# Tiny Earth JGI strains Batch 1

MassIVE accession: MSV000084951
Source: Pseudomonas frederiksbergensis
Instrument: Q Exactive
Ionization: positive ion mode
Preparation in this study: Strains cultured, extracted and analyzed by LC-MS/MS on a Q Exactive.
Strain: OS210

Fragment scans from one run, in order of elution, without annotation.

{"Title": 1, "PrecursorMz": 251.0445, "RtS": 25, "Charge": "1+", "peaks": {"53.9217": 50, "66.0748": 55, "86.0027": 63, "98.9760": 999, "99.9896": 66, "110.0719": 381, "116.9867": 470, "133.8549": 70, "134.9969": 93, "166.0616": 123, "174.8513": 61, "177.0078": 652, "178.1345": 96, "195.0187": 92, "223.1566": 64, "234.7992": 68}}

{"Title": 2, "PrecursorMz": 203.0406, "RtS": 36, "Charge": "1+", "peaks": {"73.0294": 79, "84.0816": 36, "101.0090": 273, "119.0196": 999, "124.9395": 86, "137.0301": 178, "142.9499": 187, "146.9948": 97, "160.9605": 253, "161.0301": 390, "161.0411": 67, "166.9499": 313, "179.0408": 334, "184.9606": 87, "189.0058": 96}}

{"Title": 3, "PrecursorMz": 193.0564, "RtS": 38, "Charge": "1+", "peaks": {"101.0090": 300, "119.0195": 999, "133.0350": 78, "137.0299": 162, "143.0193": 37, "161.0299": 842, "175.0457": 26, "179.0406": 576}}

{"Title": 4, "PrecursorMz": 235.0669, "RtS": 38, "peaks": {"101.0090": 195, "119.0195": 578, "137.0300": 90, "143.0193": 37, "161.0300": 999, "175.0457": 22, "179.0407": 659, "203.0406": 58, "221.0513": 68}}

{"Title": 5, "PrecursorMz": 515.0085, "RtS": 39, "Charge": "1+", "peaks": {"104.9930": 999, "186.9960": 791, "268.9992": 635}}

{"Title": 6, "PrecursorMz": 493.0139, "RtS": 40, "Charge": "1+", "peaks": {"104.9930": 999, "186.9960": 202, "247.0047": 748, "268.9991": 52, "329.0080": 295}}

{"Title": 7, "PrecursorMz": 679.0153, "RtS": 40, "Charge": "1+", "peaks": {"104.9929": 649, "186.9960": 837, "268.9992": 999, "351.0025": 55, "433.0061": 148}}

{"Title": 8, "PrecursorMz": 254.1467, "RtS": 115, "peaks": {"70.0661": 21, "125.0715": 24, "167.1184": 59, "194.1294": 127, "195.1135": 999, "237.1352": 56}}

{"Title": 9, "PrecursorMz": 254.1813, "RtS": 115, "peaks": {"70.0660": 21, "125.0714": 27, "167.1183": 62, "194.1293": 118, "195.1134": 999, "237.1351": 60}}

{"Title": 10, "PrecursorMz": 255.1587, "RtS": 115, "peaks": {"168.1217": 66, "194.1288": 23, "195.1134": 204, "195.1329": 130, "196.1169": 999, "238.1391": 75}}

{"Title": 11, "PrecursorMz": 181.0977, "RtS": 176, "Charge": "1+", "peaks": {"98.9760": 999, "102.9689": 51, "116.9865": 616, "120.9793": 37, "131.0021": 38, "134.9969": 251, "149.0126": 58, "153.0075": 31, "163.0186": 76, "181.0977": 184}}

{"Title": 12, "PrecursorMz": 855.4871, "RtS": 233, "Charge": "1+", "peaks": {"87.9000": 41, "135.9944": 38, "138.8950": 35, "146.0607": 96, "159.0917": 46, "188.0712": 999, "193.9153": 39, "205.0976": 307, "259.9435": 38, "273.7035": 39, "275.2966": 42, "277.0709": 38, "287.8326": 53, "372.1458": 48, "399.2073": 43, "470.8948": 46, "538.1832": 44, "551.5471": 44, "760.7871": 44, "776.9707": 42, "811.5938": 53}}

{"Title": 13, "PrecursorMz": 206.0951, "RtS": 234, "peaks": {"119.0690": 44, "132.9587": 84, "133.0846": 30, "145.0845": 93, "146.0605": 133, "147.0638": 508, "150.9693": 63, "160.0954": 66, "171.0640": 34, "188.0712": 34, "189.0746": 999, "191.9721": 53}}

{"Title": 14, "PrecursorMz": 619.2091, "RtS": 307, "peaks": {"59.0427": 23, "70.0660": 145, "83.9884": 25, "110.0719": 130, "147.0771": 45, "196.8096": 24, "205.0826": 28, "226.9078": 24, "237.2464": 28, "244.1301": 255, "261.0881": 105, "299.0706": 105, "317.0818": 931, "335.0925": 439, "341.1824": 395, "359.0925": 999, "366.8841": 27, "368.1161": 31, "377.1036": 168, "383.3630": 34, "391.3966": 29, "408.6698": 25, "435.8904": 29, "559.1880": 47}}

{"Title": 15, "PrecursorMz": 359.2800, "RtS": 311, "peaks": {"70.0660": 44, "98.9760": 117, "116.9866": 45, "285.0587": 59, "299.0704": 102, "303.0695": 45, "313.1078": 27, "317.0817": 999, "327.0696": 37, "335.0923": 435, "345.0796": 26}}

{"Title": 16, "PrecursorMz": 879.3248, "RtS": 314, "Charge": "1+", "peaks": {"134.0008": 23, "299.0710": 80, "317.0818": 737, "335.0926": 318, "359.0927": 999, "377.1028": 161, "439.1410": 22, "492.7769": 20, "502.1373": 21, "559.1884": 91, "566.0522": 22, "689.9433": 21}}

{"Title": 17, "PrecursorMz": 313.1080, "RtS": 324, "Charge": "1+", "peaks": {"56.9658": 28, "70.0660": 120, "72.0817": 29, "86.0973": 52, "91.0552": 102, "98.9760": 999, "110.0719": 20, "116.9865": 463, "129.1028": 23, "134.9970": 156, "149.0237": 56, "253.0858": 21, "271.0970": 64, "289.1079": 24, "295.0971": 153, "313.1078": 843}}

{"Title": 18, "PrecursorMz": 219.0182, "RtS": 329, "peaks": {"86.0973": 21, "95.0500": 42, "98.9761": 999, "116.9866": 480, "120.0815": 456, "134.9970": 154, "141.0010": 95, "146.0973": 29, "177.0078": 27, "191.1182": 33, "205.0126": 26}}

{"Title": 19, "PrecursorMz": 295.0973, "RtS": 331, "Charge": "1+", "peaks": {"56.9657": 23, "70.0660": 261, "71.0693": 22, "72.0817": 35, "84.0452": 27, "85.0404": 24, "86.0973": 28, "98.9760": 583, "107.0500": 75, "116.9865": 299, "134.9970": 128, "136.0762": 32, "141.0662": 34, "146.0605": 27, "202.0872": 28, "219.1135": 35, "247.1084": 999}}

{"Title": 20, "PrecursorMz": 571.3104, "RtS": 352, "peaks": {"70.0660": 437, "72.0817": 128, "86.0972": 33, "133.0612": 53, "197.1293": 42, "213.0878": 90, "215.1396": 219, "225.1231": 24, "230.1142": 999, "243.1346": 121, "329.1837": 47}}

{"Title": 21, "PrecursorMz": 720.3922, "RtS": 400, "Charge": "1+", "peaks": {"56.9291": 31, "57.9638": 34, "69.0536": 30, "70.0660": 67, "90.9695": 39, "129.1027": 47, "131.9160": 39, "141.9334": 40, "146.8313": 33, "178.1381": 36, "375.2378": 207, "432.2581": 60, "476.2862": 152, "532.7286": 44, "575.3188": 52, "612.6973": 42, "614.3661": 74, "619.3440": 83, "658.3895": 52, "673.5908": 47, "693.7780": 45, "720.3909": 999}}

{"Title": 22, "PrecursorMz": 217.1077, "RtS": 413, "peaks": {"55.0552": 73, "70.0660": 129, "72.0453": 45, "83.0499": 156, "83.0863": 26, "85.0655": 37, "89.0241": 31, "89.0605": 109, "91.0550": 834, "100.0400": 133, "101.0604": 142, "111.0446": 640, "118.0657": 74, "120.0813": 110, "127.0759": 54, "129.0551": 132, "130.0656": 44, "134.0969": 30, "144.0813": 137, "155.0707": 999, "157.0765": 45, "161.1077": 136, "172.0763": 31, "173.0814": 739, "175.0872": 97, "189.1028": 526, "199.0968": 100, "217.1075": 774}}

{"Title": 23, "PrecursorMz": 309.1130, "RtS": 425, "peaks": {"56.9658": 22, "70.0660": 184, "86.0973": 21, "98.9760": 999, "116.9865": 540, "134.9969": 198, "285.1127": 103, "303.1236": 49, "309.1086": 135}}

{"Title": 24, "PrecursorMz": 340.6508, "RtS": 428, "peaks": {"55.0552": 57, "70.0660": 129, "72.0816": 620, "84.0815": 31, "86.0972": 41, "98.9760": 908, "116.9865": 418, "134.9969": 111, "267.1020": 24, "268.1138": 145, "281.1175": 27, "285.1126": 121, "291.1163": 130, "303.1233": 49, "309.1125": 175, "327.1235": 999, "337.1553": 57, "340.6508": 102}}

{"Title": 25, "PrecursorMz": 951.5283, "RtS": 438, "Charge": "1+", "peaks": {"70.0660": 245, "72.0815": 68, "152.0011": 53, "183.1499": 87, "205.7864": 61, "211.1451": 73, "214.2660": 63, "217.1192": 83, "237.0988": 103, "267.9572": 66, "280.1404": 79, "308.1364": 235, "312.1922": 85, "376.4415": 58, "396.2371": 223, "424.2321": 67, "615.0835": 59, "732.1515": 67, "951.5282": 999}}

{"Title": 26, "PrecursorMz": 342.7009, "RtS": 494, "peaks": {"70.0660": 999, "72.0816": 137, "86.0972": 642, "87.0560": 46, "98.9760": 79, "102.0556": 40, "133.0612": 139, "183.1498": 37, "185.1653": 37, "197.1293": 22, "211.1445": 30, "213.0876": 264, "214.1499": 31, "215.1396": 264, "229.1553": 64, "230.1141": 205, "243.1346": 506, "244.1380": 22, "283.0760": 101, "301.0867": 893, "319.0973": 320, "334.1245": 22, "340.1873": 23}}

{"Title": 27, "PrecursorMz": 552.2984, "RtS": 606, "peaks": {"70.0660": 999, "71.0693": 22, "86.0972": 284, "98.0608": 32, "126.0555": 27, "136.0761": 23, "155.0819": 22, "183.1497": 300, "211.1447": 299, "229.1553": 832, "230.1141": 76, "306.2188": 21, "324.2289": 154, "342.2395": 82, "439.2925": 30}}

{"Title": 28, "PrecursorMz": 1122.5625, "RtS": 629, "peaks": {"85.1039": 27, "136.0557": 34, "313.0340": 28, "372.0971": 32, "447.8352": 34, "501.2481": 69, "501.8124": 36, "527.2972": 72, "542.5717": 31, "563.8350": 34, "603.3270": 34, "620.6931": 36, "643.6788": 33, "655.3212": 39, "719.3674": 34, "791.4357": 40, "865.4632": 210, "1008.5128": 65, "1033.5470": 201, "1105.5336": 163, "1122.5605": 999}}

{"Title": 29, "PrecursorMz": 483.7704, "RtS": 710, "peaks": {"70.0660": 999, "72.0816": 70, "86.0972": 45, "120.0815": 43, "140.0710": 50, "169.1342": 169, "197.1292": 146, "263.1396": 240, "296.1978": 122, "310.1403": 43, "360.1927": 161, "361.1965": 31, "381.2150": 42, "395.2666": 86, "409.2080": 52}}

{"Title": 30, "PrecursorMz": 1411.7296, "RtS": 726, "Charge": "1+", "peaks": {"136.0763": 30, "155.0819": 305, "183.1497": 411, "211.1444": 28, "217.1344": 125, "230.1141": 317, "233.1293": 27, "240.1711": 59, "245.1291": 75, "252.1351": 197, "312.1557": 33, "337.2243": 559, "365.2193": 472, "383.2297": 122, "399.2028": 31, "408.1943": 54, "411.2250": 172, "440.2522": 53, "484.2937": 22, "574.2885": 146, "577.2989": 24, "581.3467": 68, "594.3266": 999, "609.3403": 282, "772.4041": 33, "818.4120": 49, "838.4471": 510, "1001.5096": 140}}
